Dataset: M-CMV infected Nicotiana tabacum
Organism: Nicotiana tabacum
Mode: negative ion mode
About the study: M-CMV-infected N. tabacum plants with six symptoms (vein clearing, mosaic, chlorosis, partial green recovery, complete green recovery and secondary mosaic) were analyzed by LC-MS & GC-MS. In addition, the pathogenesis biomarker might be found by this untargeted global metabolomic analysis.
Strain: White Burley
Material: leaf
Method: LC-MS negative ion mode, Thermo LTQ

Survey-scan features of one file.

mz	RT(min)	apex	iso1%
575.9	0.75	8.2e2	-
316.1	0.76	3.9e3	-
478.2	0.76	3.2e3	-
500.1	0.76	2.3e3	-
492.1	0.76	2.3e3	-
591.1	0.76	2.2e3	52
296.2	0.76	1.9e3	-
202.0	0.76	1.7e3	-
472.8	0.76	1.3e3	-
497.1	0.76	1.0e3	-
624.0	0.76	9.2e2	50
334.8	0.77	4.2e3	-
391.1	0.77	4.1e3	-
352.9	0.77	2.5e3	-
551.2	0.77	1.1e3	-
505.8	0.77	7.2e2	-
278.0	0.78	2.5e3	-
240.1	0.78	2.4e3	-
376.0	0.78	1.3e3	-
485.1	0.78	1.1e3	-
484.1	0.78	9.4e2	-
723.6	0.78	8.6e2	-
480.0	0.78	7.4e2	-
284.1	0.78	4.6e3	-
203.0	0.78	3.1e3	-
279.8	0.78	1.5e3	-
383.8	0.78	1.3e3	-
509.6	0.78	1.1e3	-
465.2	0.78	8.7e2	-
358.1	0.78	8.4e2	-
429.3	0.78	8.3e2	-
405.8	0.78	8.2e2	-
200.9	0.79	5.4e3	-
423.8	0.79	9.7e2	-
237.9	0.79	9.4e2	-
425.0	0.79	9.4e2	-
501.9	0.79	8.7e2	-
546.2	0.79	7.6e2	-
294.2	0.79	7.1e2	-
86.2	0.80	4.3e3	-
132.2	0.80	3.2e3	-
364.6	0.80	1.3e3	-
330.2	0.80	1.2e3	-
449.8	0.80	7.9e2	-
204.1	0.81	3.9e3	-
322.5	0.81	2.6e3	-
236.1	0.81	2.5e3	-
251.9	0.81	1.3e3	-
266.2	0.81	1.1e3	-
421.2	0.81	7.8e2	-
522.9	0.81	7.4e2	-
295.4	0.82	8.1e2	-
422.9	0.82	3.0e3	-
404.1	0.82	2.4e3	-
400.8	0.82	7.5e2	-
441.7	0.82	7.4e2	-
106.1	0.85	1.8e3	-
278.3	0.88	4.6e3	-
333.0	0.88	1.5e3	-
348.9	0.88	1.5e3	-
357.0	0.88	1.1e3	-
334.9	0.88	9.3e2	-
296.1	0.88	8.9e2	-
204.1	0.89	1.6e3	-
309.0	0.89	1.5e3	-
359.1	0.89	1.1e3	-
260.1	0.90	4.0e3	-
304.0	0.90	2.8e3	-
280.5	0.90	7.8e2	-
215.1	0.91	2.8e3	-
265.0	0.92	2.2e3	-
98.2	0.92	2.1e3	-
296.4	0.93	1.3e3	-
282.6	0.93	8.1e2	-
310.3	0.94	1.5e3	-
350.2	0.94	1.1e3	-
374.9	0.95	1.3e3	32
350.0	0.95	8.4e2	-
297.0	0.97	2.3e3	-
315.0	0.99	7.9e2	-
86.4	1.00	1.1e3	-
827.2	1.00	8.1e2	-
322.8	1.01	1.9e3	-
279.4	1.01	9.2e2	-
327.1	1.02	3.4e3	17
267.2	1.02	7.9e2	-
396.1	1.03	1.3e3	31
243.1	1.03	8.7e2	-
305.0	1.03	2.5e3	-
218.5	1.03	1.4e3	-
301.2	1.03	7.9e2	-
393.2	1.04	4.4e3	28
392.2	1.04	1.3e3	-
342.2	1.05	1.1e3	-
172.1	1.06	3.3e3	-
211.0	1.07	2.4e3	-
249.1	1.07	1.9e3	-
368.4	1.07	1.7e3	-
204.1	1.07	1.6e3	-
358.2	1.07	1.3e3	-
